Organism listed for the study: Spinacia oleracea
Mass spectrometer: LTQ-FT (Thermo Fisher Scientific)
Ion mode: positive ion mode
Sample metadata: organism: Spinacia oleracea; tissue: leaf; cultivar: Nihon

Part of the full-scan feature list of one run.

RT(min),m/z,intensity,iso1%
13.36,789.771,1.1e4,-
13.36,464.082,8.1e3,-
13.42,699.161,1.7e4,-
13.44,416.119,1.5e4,-
13.47,350.117,1.9e4,-
13.47,552.839,9.0e3,-
13.51,344.134,1.5e4,-
13.54,540.948,2.2e4,-
13.54,325.140,1.6e4,-
13.54,541.282,9.4e3,-
13.54,552.869,8.4e3,-
13.57,691.081,1.4e4,-
13.57,614.293,1.3e4,-
13.57,789.803,1.0e4,-
13.57,445.182,9.2e3,-
13.60,418.135,1.5e4,-
13.63,460.716,9.0e3,-
13.63,1105.696,8.7e3,-
13.63,1382.104,8.5e3,-
13.66,552.866,1.0e4,-
13.66,394.906,8.2e3,-
13.69,464.224,9.8e3,-
13.73,240.145,1.6e4,-
13.73,469.354,1.1e4,-
13.76,691.035,1.4e4,-
13.76,614.254,1.4e4,-
13.76,502.577,9.5e3,-
13.76,629.400,8.2e3,-
13.76,425.259,8.2e3,-
13.76,460.697,7.8e3,-
13.76,447.992,7.8e3,-
13.79,538.128,2.8e4,-
13.79,691.047,1.5e4,-
13.79,552.837,1.2e4,-
13.79,502.585,1.0e4,-
13.79,921.390,9.9e3,-
13.79,425.264,9.6e3,-
13.79,1105.658,9.2e3,-
13.82,385.171,1.8e4,-
13.82,789.765,1.2e4,-
13.82,460.704,8.3e3,-
13.85,548.726,1.8e4,51
13.85,627.688,8.9e3,-
13.88,548.852,2.5e4,-
13.88,350.117,1.9e4,-
13.88,614.274,1.5e4,-
13.88,236.184,1.0e4,-
13.88,551.854,9.4e3,-
13.88,1382.061,9.3e3,-
13.88,812.419,9.2e3,-
13.88,502.593,8.9e3,-
13.88,448.194,8.7e3,-
13.88,671.943,8.7e3,-
13.91,548.977,2.0e4,-
13.91,627.545,1.8e4,-
13.91,732.135,1.1e4,-
13.94,549.102,1.4e4,-
13.94,451.122,9.7e3,-
13.94,559.488,8.4e3,-
13.94,559.739,8.3e3,-
13.98,430.192,1.8e4,-
13.98,552.844,1.1e4,-
13.98,394.892,8.9e3,-
13.98,460.705,8.1e3,-
14.01,626.829,2.9e4,-
14.01,691.058,1.6e4,-
14.01,551.353,1.2e4,31
14.01,1140.659,1.0e4,-
14.01,877.557,9.0e3,-
14.01,877.357,9.0e3,-
14.01,877.759,8.7e3,-
14.04,627.546,1.8e4,-
14.04,548.977,1.5e4,-
14.04,447.792,9.6e3,-
14.07,285.083,2.3e4,-
14.07,447.993,1.3e4,-
14.07,478.138,8.0e3,-
14.13,614.290,1.4e4,-
14.13,394.907,9.3e3,-
14.13,460.720,8.6e3,-
14.13,425.285,8.5e3,-
14.16,614.281,1.6e4,-
14.16,789.784,1.2e4,-
14.16,394.898,1.0e4,-
14.16,1268.794,9.2e3,74
14.16,921.409,9.0e3,-
14.16,168.102,8.9e3,-
14.16,469.354,8.2e3,-
14.16,168.102,7.8e3,-
14.19,789.805,1.1e4,-
14.22,691.081,1.5e4,-
14.22,552.875,1.1e4,-
14.22,425.291,8.0e3,-
14.28,691.093,1.2e4,-
14.28,614.307,1.1e4,-
14.31,271.075,9.2e3,-
14.35,541.282,1.0e4,-
14.35,286.140,9.4e3,-
14.41,691.068,1.6e4,-
14.41,552.859,1.3e4,-
14.41,497.116,1.1e4,36
14.41,425.275,9.2e3,-
14.47,350.117,1.9e4,-
14.47,1105.684,9.5e3,-
14.50,552.851,1.3e4,-
14.50,789.776,1.3e4,-
14.50,478.138,1.0e4,-
14.50,270.155,9.7e3,-
14.50,502.593,9.5e3,-
14.50,308.001,8.1e3,-
14.53,425.269,9.2e3,-
14.59,374.109,2.3e4,-
14.66,1382.065,9.3e3,-
14.66,1105.666,8.9e3,-
14.66,309.998,8.0e3,-
14.66,551.854,8.0e3,-
14.72,425.257,7.9e3,-
14.75,664.173,1.1e4,-
14.78,614.263,1.6e4,-
14.78,394.886,9.6e3,-
14.78,394.201,9.2e3,-
14.78,921.379,8.7e3,-
14.81,385.171,2.4e4,-
14.81,350.117,1.8e4,-
14.81,691.042,1.6e4,-
14.81,789.757,1.2e4,-
14.81,552.839,1.2e4,-
14.81,502.582,1.1e4,-
14.81,425.262,8.8e3,-
14.81,460.700,8.5e3,-
14.84,198.112,2.6e4,-
14.84,423.127,1.2e4,-
14.84,550.250,8.9e3,-
14.84,709.959,8.0e3,-
14.84,394.890,8.0e3,-
14.87,614.274,1.1e4,-
14.87,239.139,1.1e4,-
14.87,469.354,9.7e3,-
14.90,309.998,7.9e3,-
14.96,418.171,2.2e4,-
14.99,541.282,1.0e4,-
14.99,566.154,7.8e3,-
15.06,789.787,1.1e4,-
15.09,691.051,1.8e4,-
15.09,689.781,1.7e4,-
15.09,166.086,9.4e3,-
15.12,394.910,8.2e3,-
15.14,422.160,1.5e4,-
15.14,502.596,1.3e4,-
15.14,460.709,1.3e4,-
15.14,425.276,1.2e4,-
15.14,394.892,1.0e4,-
15.14,502.587,9.6e3,-
15.14,460.703,7.9e3,-
15.14,368.565,7.8e3,-
15.17,691.062,2.6e4,-
15.17,614.280,2.3e4,-
15.17,789.780,2.0e4,-
15.17,614.272,2.0e4,-
15.17,552.855,1.8e4,-
15.17,1382.078,1.7e4,-
15.17,1266.776,1.6e4,89
15.17,921.404,1.5e4,-
15.17,1105.678,1.5e4,-
15.17,394.901,1.4e4,-
15.17,425.271,1.4e4,-
15.17,460.717,1.2e4,-
15.17,368.574,9.9e3,-
15.20,552.863,1.8e4,-
15.20,552.847,1.7e4,-
15.20,394.895,1.7e4,-
15.20,425.281,1.5e4,-
15.20,502.591,1.5e4,-
15.20,502.602,1.5e4,-
15.20,368.569,1.2e4,-
15.20,1105.700,1.2e4,-
15.20,460.722,1.2e4,-
15.20,921.423,1.2e4,-
15.20,414.285,1.1e4,-
15.23,651.853,1.9e4,-
15.23,394.906,1.3e4,-
15.26,651.653,3.2e4,-
15.26,651.052,2.1e4,-
15.28,585.206,1.1e4,-
15.28,309.998,9.3e3,-
15.35,691.054,1.3e4,-
15.35,1105.666,8.6e3,-
15.41,236.184,1.4e4,-
15.44,812.420,8.8e3,-
15.47,394.902,1.0e4,-
15.47,502.601,9.6e3,-
15.47,425.279,9.1e3,-
15.50,350.117,2.1e4,19
15.50,1105.685,8.0e3,-
15.53,636.845,1.7e4,45
15.53,637.645,1.6e4,-
15.53,541.282,9.3e3,-
15.56,637.046,2.6e4,-
15.56,637.246,2.3e4,-
15.56,637.446,1.7e4,-
